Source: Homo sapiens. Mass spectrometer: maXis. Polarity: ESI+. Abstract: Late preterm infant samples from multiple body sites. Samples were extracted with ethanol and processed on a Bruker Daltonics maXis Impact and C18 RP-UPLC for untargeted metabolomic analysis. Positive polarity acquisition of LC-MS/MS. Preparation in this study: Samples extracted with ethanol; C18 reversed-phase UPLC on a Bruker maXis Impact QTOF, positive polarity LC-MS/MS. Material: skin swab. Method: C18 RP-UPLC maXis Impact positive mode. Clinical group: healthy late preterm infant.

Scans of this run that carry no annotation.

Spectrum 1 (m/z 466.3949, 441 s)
{"peak_list": [[71.0883, 174], [83.0879, 78], [85.1038, 315], [87.0466, 77], [89.0627, 956], [133.0892, 999], [134.0929, 96], [177.1161, 319], [239.1546, 93], [283.1822, 250], [289.1718, 84], [333.1939, 133], [450.3693, 110], [463.3130, 117]]}

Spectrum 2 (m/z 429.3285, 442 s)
{"peak_list": [[89.0621, 38], [133.0906, 35], [147.1188, 12], [177.1171, 15], [207.0576, 25], [233.0760, 25], [251.0863, 38], [274.1872, 19], [277.1027, 35], [321.1320, 14], [406.2686, 48], [406.7754, 20], [427.3239, 14], [429.3290, 999]]}

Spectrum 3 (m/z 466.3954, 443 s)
{"peak_list": [[71.0885, 70], [85.1041, 218], [89.0630, 889], [113.1358, 90], [133.0894, 999], [134.0940, 90], [177.1162, 268], [195.1272, 64], [239.1561, 93], [283.1870, 88], [289.1665, 77], [333.1948, 85], [377.2182, 66], [450.3753, 116]]}

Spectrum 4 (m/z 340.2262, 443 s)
{"peak_list": [[105.0363, 162], [161.0674, 74], [163.0308, 70], [163.0797, 113], [181.0428, 73], [189.0477, 72], [207.0609, 165], [233.0747, 126], [249.1223, 75], [251.0857, 245], [277.1021, 178], [318.2132, 157], [321.1271, 123], [340.2268, 999]]}

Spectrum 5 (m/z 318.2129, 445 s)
{"peak_list": [[149.0639, 169], [150.0678, 90], [161.0681, 132], [163.0322, 178], [183.0804, 116], [205.0966, 84], [207.0592, 265], [225.0686, 84], [227.1090, 87], [233.0759, 195], [251.0852, 303], [277.1035, 256], [296.1984, 130], [318.2133, 999]]}

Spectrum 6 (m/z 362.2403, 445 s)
{"peak_list": [[161.0688, 38], [163.0302, 65], [181.0438, 49], [183.0859, 55], [207.0599, 109], [233.0784, 55], [251.0850, 166], [252.0916, 30], [271.1412, 60], [277.1034, 153], [321.1298, 36], [340.2260, 89], [340.7243, 42], [362.2402, 999]]}

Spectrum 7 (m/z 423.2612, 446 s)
{"peak_list": [[134.9876, 109], [152.9987, 462], [162.9832, 324], [180.9942, 999], [181.9980, 44], [199.0050, 152], [237.0580, 43]]}

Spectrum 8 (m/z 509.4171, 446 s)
{"peak_list": [[71.0897, 74], [85.1047, 191], [89.0629, 755], [127.1522, 80], [133.0893, 999], [134.0940, 93], [177.1170, 375], [183.2173, 89], [283.1815, 84], [296.2000, 847], [296.7025, 323], [327.2087, 125], [441.1721, 107], [507.3227, 161]]}

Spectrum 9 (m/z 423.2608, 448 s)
{"peak_list": [[134.9873, 118], [152.9984, 505], [162.9830, 348], [180.9940, 999], [181.9975, 51], [199.0049, 156], [237.0585, 44]]}

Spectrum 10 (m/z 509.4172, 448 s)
{"peak_list": [[71.0883, 80], [85.1051, 146], [89.0627, 793], [111.1216, 64], [127.1526, 62], [133.0893, 999], [177.1156, 343], [183.2143, 85], [274.1872, 85], [283.1794, 78], [296.1975, 365], [296.7027, 142], [327.2082, 100], [507.3221, 118]]}

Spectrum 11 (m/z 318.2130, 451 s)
{"peak_list": [[105.0374, 118], [149.0640, 232], [150.0657, 193], [161.0692, 163], [163.0317, 147], [181.0430, 164], [183.0808, 185], [205.1004, 151], [207.0589, 449], [233.0735, 197], [251.0853, 400], [277.1011, 313], [296.1982, 183], [318.2136, 999]]}

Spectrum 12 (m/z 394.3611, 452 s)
{"peak_list": [[71.0887, 310], [85.1059, 262], [89.0619, 895], [133.0881, 664], [149.0624, 357], [177.1143, 273], [195.1280, 999], [377.3323, 391]]}

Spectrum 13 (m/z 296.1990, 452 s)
{"peak_list": [[145.0218, 101], [161.0681, 231], [163.0314, 341], [181.0423, 231], [183.0823, 193], [189.0486, 153], [205.0958, 154], [207.0582, 588], [225.0701, 139], [233.0757, 263], [251.0846, 604], [274.1848, 158], [277.1003, 195], [296.1970, 999]]}

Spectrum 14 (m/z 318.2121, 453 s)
{"peak_list": [[105.0364, 102], [149.0625, 225], [150.0643, 177], [161.0689, 139], [163.0303, 114], [181.0428, 110], [183.0820, 109], [207.0578, 215], [227.1086, 113], [233.0755, 138], [251.0856, 292], [277.1020, 204], [296.2006, 89], [318.2129, 999]]}

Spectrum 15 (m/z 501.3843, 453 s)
{"peak_list": [[274.1851, 7], [275.1156, 5], [319.1436, 5], [443.3444, 37], [444.3448, 6], [459.3049, 7], [460.3063, 6], [498.3306, 6], [499.3719, 30], [501.3846, 999]]}

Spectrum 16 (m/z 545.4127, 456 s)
{"peak_list": [[487.3731, 13], [543.3480, 12], [543.4016, 27], [545.4133, 999]]}

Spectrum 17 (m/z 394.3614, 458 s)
{"peak_list": [[89.0629, 806], [133.0894, 999], [151.1003, 309], [177.1147, 170], [195.1284, 635]]}

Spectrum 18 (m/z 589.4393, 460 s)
{"peak_list": [[163.0799, 6], [409.3595, 9], [531.3945, 5], [587.4206, 14], [589.4401, 999]]}

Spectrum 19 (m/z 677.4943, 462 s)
{"peak_list": [[337.1105, 153], [338.1169, 31], [365.1430, 341], [366.1487, 59], [677.4939, 999]]}

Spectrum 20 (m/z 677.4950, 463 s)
{"peak_list": [[337.1117, 122], [338.1154, 20], [365.1428, 254], [366.1448, 49], [675.4778, 15], [677.4933, 999]]}

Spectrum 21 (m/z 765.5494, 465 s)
{"peak_list": [[133.0896, 12], [337.1109, 28], [355.2904, 15], [449.2596, 11], [451.2767, 11], [762.4528, 11], [762.5618, 12], [763.4802, 33], [765.5483, 999]]}

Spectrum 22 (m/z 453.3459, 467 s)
{"peak_list": [[133.0875, 96], [175.1174, 82], [187.1511, 86], [189.1665, 111], [205.1621, 466], [215.1486, 160], [229.1651, 354], [233.1574, 402], [239.1479, 81], [247.1722, 123], [435.3336, 335], [436.3388, 123], [451.2749, 999], [453.3441, 517]]}

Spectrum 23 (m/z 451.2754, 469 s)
{"peak_list": [[121.1051, 48], [133.0897, 101], [163.1181, 46], [205.1613, 125], [215.1466, 59], [229.1620, 140], [233.1616, 101], [239.1570, 48], [247.1747, 109], [383.3369, 63], [395.2115, 115], [435.3299, 114], [449.2990, 54], [451.2755, 999]]}

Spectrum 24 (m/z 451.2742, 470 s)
{"peak_list": [[95.0878, 44], [133.0867, 56], [149.0619, 47], [149.1000, 42], [205.1604, 70], [229.1627, 52], [233.1572, 67], [239.1534, 42], [383.3380, 79], [395.2113, 96], [435.3364, 121], [448.3167, 81], [449.3244, 76], [451.2766, 999]]}

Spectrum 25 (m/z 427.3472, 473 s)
{"peak_list": [[125.0991, 34], [151.0775, 75], [159.1224, 45], [161.1320, 33], [179.0714, 69], [215.0254, 41], [225.0790, 63], [311.3017, 42], [393.3517, 34], [427.3488, 999]]}

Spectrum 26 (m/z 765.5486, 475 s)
{"peak_list": [[133.0867, 10], [289.2560, 10], [313.2813, 10], [337.1141, 42], [338.1148, 8], [365.1355, 12], [449.3118, 149], [450.3162, 50], [451.2770, 129], [452.2794, 36], [762.4975, 9], [762.5448, 10], [763.5180, 16], [765.5491, 999]]}

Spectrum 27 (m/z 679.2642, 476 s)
{"peak_list": [[337.1115, 476], [338.1139, 113], [365.1428, 999], [366.1457, 262], [367.1492, 48], [677.4935, 717]]}

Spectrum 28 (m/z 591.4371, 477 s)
{"peak_list": [[411.3697, 999], [412.3738, 346], [413.3767, 46], [429.3810, 41], [589.4391, 631], [591.4459, 54]]}

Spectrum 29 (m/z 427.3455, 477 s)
{"peak_list": [[149.1350, 45], [225.0763, 41], [273.2300, 44], [381.3191, 210], [382.3251, 47], [427.3462, 999]]}

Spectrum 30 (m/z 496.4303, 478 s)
{"peak_list": [[133.0846, 51], [383.1347, 57], [439.2010, 173], [440.2081, 65], [493.3389, 999], [494.3409, 353], [494.5745, 133]]}

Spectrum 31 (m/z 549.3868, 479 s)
{"peak_list": [[133.0891, 10], [337.1074, 27], [381.1876, 12], [545.4196, 12], [546.4161, 236], [547.3729, 87], [547.4105, 57], [549.3861, 999]]}

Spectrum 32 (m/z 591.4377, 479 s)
{"peak_list": [[411.3694, 467], [412.3718, 156], [589.4387, 999], [591.4455, 85]]}

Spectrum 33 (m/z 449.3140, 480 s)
{"peak_list": [[239.1521, 57], [447.2998, 103], [449.3114, 999]]}

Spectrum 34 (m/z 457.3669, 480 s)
{"peak_list": [[135.1189, 48], [175.1505, 43], [187.1520, 51], [193.1615, 40], [215.1467, 46], [403.3454, 43], [421.3544, 387], [422.3575, 137], [437.3479, 160], [438.3474, 47], [439.3679, 117], [440.3686, 48], [455.3603, 999]]}

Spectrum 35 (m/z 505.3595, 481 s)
{"peak_list": [[337.1677, 15], [377.1978, 25], [502.2915, 17], [502.3879, 182], [503.3493, 44], [503.3925, 83], [505.3586, 999]]}

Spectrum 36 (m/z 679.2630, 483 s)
{"peak_list": [[337.1108, 488], [338.1145, 100], [365.1431, 999], [366.1458, 173], [677.4919, 669]]}

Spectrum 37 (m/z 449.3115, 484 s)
{"peak_list": [[213.1612, 26], [447.3072, 69], [449.3122, 999]]}

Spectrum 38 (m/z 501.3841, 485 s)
{"peak_list": [[499.3805, 10], [501.3850, 999]]}

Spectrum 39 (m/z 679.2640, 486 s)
{"peak_list": [[337.1111, 532], [338.1129, 105], [365.1414, 999], [366.1471, 211], [677.4919, 596]]}

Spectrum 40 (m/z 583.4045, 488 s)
{"peak_list": [[133.0905, 48], [177.1102, 22], [371.2353, 22], [483.3756, 77], [558.0237, 21], [580.3825, 47], [581.3664, 31], [583.4037, 999]]}

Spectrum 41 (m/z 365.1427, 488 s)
{"peak_list": [[135.1212, 50], [243.1037, 112], [365.1450, 999]]}

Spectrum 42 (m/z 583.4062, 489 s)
{"peak_list": [[125.0991, 31], [180.9908, 66], [227.1360, 45], [235.0056, 89], [236.0082, 46], [244.9942, 31], [262.9985, 225], [264.0009, 131], [483.3761, 86], [505.3491, 29], [558.0270, 29], [580.3685, 48], [581.3814, 60], [583.4044, 999]]}

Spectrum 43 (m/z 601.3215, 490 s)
{"peak_list": [[179.0714, 104], [259.0383, 109], [315.1022, 318], [316.1071, 47], [471.1848, 93], [499.2514, 99], [500.2566, 32], [501.2657, 38], [527.2481, 142], [528.2518, 40], [545.2579, 156], [546.2607, 37], [599.4205, 28], [601.3218, 999]]}

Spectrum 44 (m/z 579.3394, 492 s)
{"peak_list": [[152.9979, 80], [162.9810, 66], [180.9926, 517], [199.0038, 91], [216.9938, 82], [219.0101, 87], [235.0042, 324], [237.0562, 92], [244.9896, 195], [262.9995, 999], [264.0031, 114], [319.0630, 177], [375.1263, 58], [449.2033, 94]]}

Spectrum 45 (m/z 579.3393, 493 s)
{"peak_list": [[152.9978, 91], [162.9820, 94], [180.9930, 481], [199.0031, 100], [216.9932, 102], [219.0095, 85], [235.0043, 384], [237.0558, 98], [244.9884, 191], [262.9999, 999], [264.0033, 101], [319.0628, 122], [393.1382, 57], [449.2017, 77]]}

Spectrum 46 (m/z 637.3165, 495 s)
{"peak_list": [[147.1201, 72], [337.0301, 292], [393.0935, 391], [394.0970, 55], [469.1291, 55], [525.1890, 318], [526.1934, 87], [581.2532, 999], [582.2560, 316], [583.2587, 53], [637.3156, 364]]}

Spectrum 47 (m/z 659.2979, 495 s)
{"peak_list": [[136.0629, 18], [581.2537, 16], [582.2623, 10], [656.4496, 20], [657.4651, 202], [659.2993, 999]]}

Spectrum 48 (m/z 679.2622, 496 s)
{"peak_list": [[337.0342, 104], [337.1120, 453], [338.1132, 110], [365.1421, 999], [366.1458, 251], [393.0902, 145], [525.1888, 180], [526.1901, 52], [581.2535, 662], [582.2554, 198], [637.3152, 513], [638.3195, 188], [676.4825, 51], [677.4773, 47]]}

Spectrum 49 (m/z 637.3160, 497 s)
{"peak_list": [[147.1189, 74], [239.0506, 48], [337.0300, 320], [393.0934, 403], [394.0969, 64], [469.1238, 55], [525.1874, 334], [526.1919, 107], [581.2523, 999], [582.2567, 299], [583.2576, 65], [637.3163, 338]]}

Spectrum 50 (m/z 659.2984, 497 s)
{"peak_list": [[601.3162, 28], [656.4586, 46], [657.4646, 434], [659.2966, 999]]}

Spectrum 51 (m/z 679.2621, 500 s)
{"peak_list": [[337.1096, 483], [338.1131, 95], [365.1425, 999], [366.1464, 226], [525.1849, 59], [581.2511, 127], [582.2577, 58], [637.3166, 86], [676.4736, 41]]}

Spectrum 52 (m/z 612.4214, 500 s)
{"peak_list": [[179.0702, 27], [233.1797, 19], [259.0397, 23], [269.1368, 40], [283.2711, 28], [315.1023, 56], [317.1766, 29], [389.1767, 27], [487.1769, 23], [609.3438, 38], [609.4130, 47], [610.3617, 20], [610.9086, 21], [612.4226, 999]]}

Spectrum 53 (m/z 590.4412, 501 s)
{"peak_list": [[108.0874, 40], [180.9919, 67], [379.2123, 65], [397.2278, 56], [411.3689, 84], [587.4247, 999], [587.9072, 60], [588.3674, 46], [588.4289, 459]]}

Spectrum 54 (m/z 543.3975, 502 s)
{"peak_list": [[241.0743, 20], [251.0656, 25], [333.2455, 20], [337.1140, 34], [540.3846, 22], [541.4130, 166], [543.3951, 999]]}

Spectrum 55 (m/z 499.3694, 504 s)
{"peak_list": [[415.3210, 35], [439.3754, 36], [441.2265, 36], [496.3516, 37], [497.2893, 72], [497.3791, 136], [499.3679, 999]]}

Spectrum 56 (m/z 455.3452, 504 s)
{"peak_list": [[121.1015, 96], [149.0620, 49], [149.1356, 75], [161.1355, 46], [173.1391, 58], [201.1680, 48], [421.3573, 50], [435.3339, 88], [437.3494, 171], [438.3389, 47], [452.3279, 106], [453.3359, 125], [455.3416, 999]]}

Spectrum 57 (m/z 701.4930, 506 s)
{"peak_list": [[175.1392, 13], [309.2855, 28], [365.1483, 25], [698.4587, 22], [699.4108, 17], [699.4647, 28], [701.4924, 999]]}

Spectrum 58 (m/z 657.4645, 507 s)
{"peak_list": [[338.1130, 18], [339.1165, 13], [340.1153, 14], [611.4185, 15], [654.4564, 13], [655.4453, 29], [657.4642, 999]]}

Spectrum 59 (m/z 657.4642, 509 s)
{"peak_list": [[340.1234, 30], [655.4590, 71], [657.4647, 999]]}

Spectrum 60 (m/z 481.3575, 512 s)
{"peak_list": [[479.3268, 41], [481.3564, 999]]}

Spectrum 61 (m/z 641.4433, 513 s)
{"peak_list": [[117.0944, 20], [305.1587, 34], [638.4283, 23], [639.4488, 28], [641.4437, 999]]}

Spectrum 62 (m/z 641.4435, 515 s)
{"peak_list": [[149.0618, 19], [305.1633, 36], [505.3493, 11], [638.4158, 13], [639.4283, 37], [641.4438, 999]]}

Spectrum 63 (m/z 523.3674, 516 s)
{"peak_list": [[521.3524, 300], [523.3694, 999]]}

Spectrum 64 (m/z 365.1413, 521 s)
{"peak_list": [[81.0710, 59], [109.0980, 53], [116.9744, 95], [145.1030, 235], [147.1188, 55], [157.1030, 50], [159.1209, 75], [365.1424, 999]]}

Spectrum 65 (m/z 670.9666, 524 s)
{"peak_list": [[667.4206, 51], [667.5068, 55], [668.4251, 43], [668.5266, 99], [669.4537, 76], [670.9643, 999]]}

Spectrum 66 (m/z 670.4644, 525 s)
{"peak_list": [[117.0923, 21], [157.1084, 12], [337.1074, 16], [447.2990, 13], [563.3869, 12], [621.4279, 14], [622.4424, 12], [667.3979, 41], [667.4628, 47], [667.5234, 53], [668.4496, 26], [668.4995, 27], [670.4656, 999]]}

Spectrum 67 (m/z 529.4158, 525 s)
{"peak_list": [[526.4269, 26], [527.3970, 42], [529.4135, 999]]}

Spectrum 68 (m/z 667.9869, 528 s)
{"peak_list": [[175.1362, 400], [186.1283, 362], [505.3446, 557], [621.4324, 385], [664.4835, 733], [665.3682, 404], [665.4227, 685], [665.4700, 999]]}

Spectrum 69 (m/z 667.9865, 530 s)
{"peak_list": [[311.2994, 210], [389.2501, 232], [664.4714, 908], [665.4066, 281], [665.5034, 999], [666.4173, 215]]}

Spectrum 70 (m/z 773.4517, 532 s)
{"peak_list": [[337.1067, 250], [338.1145, 42], [459.3293, 999], [460.3329, 345], [461.3320, 47]]}

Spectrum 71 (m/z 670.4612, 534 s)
{"peak_list": [[197.0107, 48], [233.0366, 35], [407.2125, 30], [667.3702, 41], [667.4196, 86], [667.5048, 91], [667.9604, 48], [668.4038, 49], [668.4637, 65], [668.5219, 57], [670.4637, 999]]}

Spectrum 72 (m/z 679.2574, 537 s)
{"peak_list": [[108.0880, 49], [175.1361, 44], [337.1091, 455], [338.1125, 110], [365.1410, 999], [366.1425, 251]]}

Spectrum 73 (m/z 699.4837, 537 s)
{"peak_list": [[99.0832, 10], [117.0926, 33], [157.1036, 10], [175.1346, 19], [337.1073, 16], [349.1850, 14], [389.2566, 13], [505.3337, 12], [696.4587, 10], [696.5065, 10], [696.9655, 12], [697.4692, 17], [697.9635, 10], [699.4847, 999]]}

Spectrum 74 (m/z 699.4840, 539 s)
{"peak_list": [[99.0825, 9], [117.0932, 21], [157.1209, 7], [175.1364, 12], [331.2124, 9], [337.1113, 12], [349.1883, 7], [447.2939, 13], [505.3430, 18], [563.3803, 10], [621.4271, 16], [696.4594, 9], [697.4338, 9], [699.4841, 999]]}

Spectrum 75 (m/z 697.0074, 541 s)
{"peak_list": [[117.0891, 145], [349.1860, 132], [355.3107, 177], [384.3289, 999], [385.3269, 171], [389.2558, 192], [401.3604, 435], [447.2960, 140], [563.3819, 167], [665.6043, 491], [679.4628, 210], [693.4617, 595], [694.4608, 187], [695.4706, 412]]}

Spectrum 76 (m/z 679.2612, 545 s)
{"peak_list": [[337.1098, 560], [338.1137, 122], [365.1405, 999], [366.1442, 212], [381.3864, 145], [645.6370, 160], [677.4604, 55]]}

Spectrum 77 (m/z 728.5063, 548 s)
{"peak_list": [[117.0921, 23], [186.1229, 19], [389.2597, 20], [505.3467, 17], [563.3787, 15], [724.9445, 18], [725.5019, 242], [725.6156, 15], [725.8375, 236], [725.9652, 14], [726.1726, 162], [726.5065, 62], [726.8437, 23], [728.5063, 999]]}

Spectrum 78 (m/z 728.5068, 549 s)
{"peak_list": [[157.1228, 11], [175.1359, 18], [186.1252, 13], [447.2929, 14], [505.3369, 11], [621.4281, 16], [679.4647, 15], [725.5036, 138], [725.8387, 184], [725.9724, 16], [726.1715, 115], [726.5073, 62], [726.8318, 21], [728.5048, 999]]}

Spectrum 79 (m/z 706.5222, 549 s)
{"peak_list": [[87.0459, 75], [108.0882, 281], [115.0770, 150], [117.0920, 150], [137.1104, 76], [157.1235, 153], [166.1307, 75], [175.1358, 300], [233.1758, 133], [365.1401, 999], [366.1427, 238], [367.2733, 79], [703.4676, 89], [703.5415, 121]]}

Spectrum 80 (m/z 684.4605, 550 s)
{"peak_list": [[337.1103, 134], [338.1098, 99], [365.1382, 59], [366.1432, 101], [367.1466, 87], [381.3552, 62], [381.3902, 267], [382.3931, 148], [645.6414, 280], [646.6410, 150], [647.6539, 64], [680.9492, 99], [681.4765, 67], [684.4613, 999]]}

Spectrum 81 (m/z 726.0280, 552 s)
{"peak_list": [[117.0956, 406], [157.1073, 433], [175.1353, 486], [186.1247, 339], [313.2052, 347], [337.1063, 940], [389.2519, 342], [447.2960, 863], [563.3854, 660], [621.4266, 345], [679.4731, 422], [723.4036, 999], [724.4017, 411], [724.4656, 657]]}

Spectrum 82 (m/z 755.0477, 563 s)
{"peak_list": [[115.0777, 665], [117.0921, 995], [157.1046, 625], [175.1325, 846], [233.1758, 437], [389.2573, 763], [447.2992, 739], [448.3023, 393], [505.3396, 999], [563.3805, 649], [564.3867, 448], [621.4255, 629], [679.4719, 397], [737.4975, 464]]}

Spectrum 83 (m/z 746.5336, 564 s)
{"peak_list": [[115.0761, 322], [117.0922, 643], [157.1051, 328], [175.1354, 541], [186.1255, 381], [331.2122, 318], [389.2575, 659], [447.2980, 999], [448.2990, 405], [505.3392, 812], [563.3839, 720], [621.4252, 505], [679.4672, 561], [737.5137, 316]]}

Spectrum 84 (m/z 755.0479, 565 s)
{"peak_list": [[117.0917, 999], [175.1334, 570], [215.1451, 385], [313.2007, 491], [337.1073, 424], [371.2438, 548], [389.2551, 539], [445.2820, 455], [447.2938, 822], [505.3412, 919], [563.3857, 623], [621.4312, 526], [679.4605, 424], [737.4986, 389]]}

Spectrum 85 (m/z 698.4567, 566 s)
{"peak_list": [[115.0760, 59], [117.0897, 46], [337.1065, 46], [384.3321, 54], [675.4787, 63], [675.9494, 44], [695.5485, 65], [695.7345, 43], [698.4593, 999]]}

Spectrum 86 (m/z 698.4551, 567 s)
{"peak_list": [[337.1120, 60], [384.3336, 43], [675.4532, 53], [675.9643, 61], [695.4722, 38], [698.4570, 999]]}

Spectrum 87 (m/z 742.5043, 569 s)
{"peak_list": [[115.0763, 168], [117.0923, 105], [313.2006, 85], [387.2405, 86], [389.2566, 139], [447.2960, 131], [448.3000, 67], [504.3271, 80], [505.3335, 116], [563.3791, 63], [619.4151, 59], [621.4213, 61], [679.4561, 68], [742.5014, 999]]}

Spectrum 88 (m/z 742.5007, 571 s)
{"peak_list": [[115.0770, 60], [117.0926, 51], [337.1059, 66], [389.2551, 43], [503.3346, 40], [505.3459, 76], [737.5215, 41], [738.5154, 39], [742.4993, 999]]}

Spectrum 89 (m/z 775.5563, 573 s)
{"peak_list": [[117.0921, 949], [157.1062, 288], [175.1338, 598], [233.1774, 314], [331.2122, 298], [371.2478, 333], [389.2552, 915], [447.2962, 999], [505.3402, 753], [563.3813, 670], [621.4279, 563], [679.4674, 469], [680.4728, 359], [737.5057, 503]]}

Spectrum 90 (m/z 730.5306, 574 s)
{"peak_list": [[87.0452, 56], [108.0900, 78], [117.0918, 97], [137.1109, 78], [166.1293, 56], [175.1359, 61], [337.1053, 68], [447.2895, 53], [621.4211, 70], [704.4813, 56], [727.4797, 999], [727.9766, 669], [728.4786, 435], [728.9817, 137]]}

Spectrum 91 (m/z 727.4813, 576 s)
{"peak_list": [[99.0826, 54], [108.0873, 65], [115.0780, 64], [117.0923, 85], [157.1222, 48], [175.1342, 79], [195.1505, 45], [409.2729, 51], [447.2990, 53], [505.3419, 69], [621.4247, 58], [725.5042, 511], [725.8362, 584], [727.4758, 999]]}
